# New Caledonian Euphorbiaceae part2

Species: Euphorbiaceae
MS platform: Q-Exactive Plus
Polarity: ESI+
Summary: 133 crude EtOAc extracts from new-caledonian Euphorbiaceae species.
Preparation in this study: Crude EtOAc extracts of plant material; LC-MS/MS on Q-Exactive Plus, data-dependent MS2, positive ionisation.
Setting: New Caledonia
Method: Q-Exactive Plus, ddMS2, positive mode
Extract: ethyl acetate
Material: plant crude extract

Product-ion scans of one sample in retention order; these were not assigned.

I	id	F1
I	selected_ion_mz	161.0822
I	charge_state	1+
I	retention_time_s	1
m/z, Abund
51.0012, 65
54.0344, 66
68.0501, 254
93.0452, 559
95.0607, 235
96.0448, 147
119.0608, 156
119.0860, 66
120.0559, 789
121.0640, 152
134.0712, 255
161.0823, 999
END

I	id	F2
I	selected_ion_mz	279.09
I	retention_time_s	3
m/z, Abund
57.0705, 34
71.0861, 47
149.0234, 999
279.0928, 264
END

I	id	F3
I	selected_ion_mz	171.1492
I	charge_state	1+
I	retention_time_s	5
m/z, Abund
66.9237, 45
72.0450, 849
83.0861, 202
89.0714, 999
171.1492, 932
END

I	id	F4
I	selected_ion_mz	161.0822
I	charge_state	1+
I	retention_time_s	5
m/z, Abund
54.0346, 60
67.0297, 67
68.0501, 390
69.0458, 61
92.0498, 72
93.0452, 679
95.0611, 142
96.0447, 100
105.0702, 89
119.0608, 96
119.0861, 108
120.0557, 719
121.0636, 310
133.0650, 78
133.1011, 71
134.0715, 135
161.0821, 999
END

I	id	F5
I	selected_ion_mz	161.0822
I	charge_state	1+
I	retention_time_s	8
m/z, Abund
54.0346, 55
67.0295, 54
68.0501, 412
69.0452, 68
79.0294, 178
92.0499, 107
93.0452, 576
95.0606, 179
96.0447, 277
96.9232, 46
105.0701, 87
108.0556, 54
111.0557, 75
119.0605, 217
119.0859, 81
120.0560, 875
121.0639, 356
133.0644, 53
134.0713, 247
161.0824, 999
END

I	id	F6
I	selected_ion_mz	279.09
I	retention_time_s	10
m/z, Abund
50.9831, 31
57.0704, 44
149.0233, 999
150.0270, 36
219.0568, 54
244.8629, 30
279.0931, 275
END

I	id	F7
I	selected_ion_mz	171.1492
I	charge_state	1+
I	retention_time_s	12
m/z, Abund
72.0449, 801
83.0859, 208
89.0714, 999
171.1493, 841
END

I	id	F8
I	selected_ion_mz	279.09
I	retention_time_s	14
m/z, Abund
57.0706, 36
71.0862, 36
149.0233, 999
215.8636, 31
219.0571, 52
256.2679, 30
279.0935, 266
END

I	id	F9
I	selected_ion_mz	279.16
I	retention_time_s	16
m/z, Abund
71.0860, 40
149.0233, 999
150.0263, 39
219.0571, 139
END

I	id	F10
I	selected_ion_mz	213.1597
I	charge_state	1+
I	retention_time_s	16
m/z, Abund
79.1124, 54
88.0762, 999
126.1036, 52
213.1610, 120
END

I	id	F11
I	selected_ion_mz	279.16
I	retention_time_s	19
m/z, Abund
57.0705, 58
135.9380, 42
149.0234, 999
182.9528, 38
275.2596, 40
END

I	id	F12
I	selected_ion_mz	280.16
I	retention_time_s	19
m/z, Abund
65.0284, 361
135.0954, 48
149.0235, 999
150.0262, 70
156.9166, 54
214.2425, 50
258.7806, 61
END
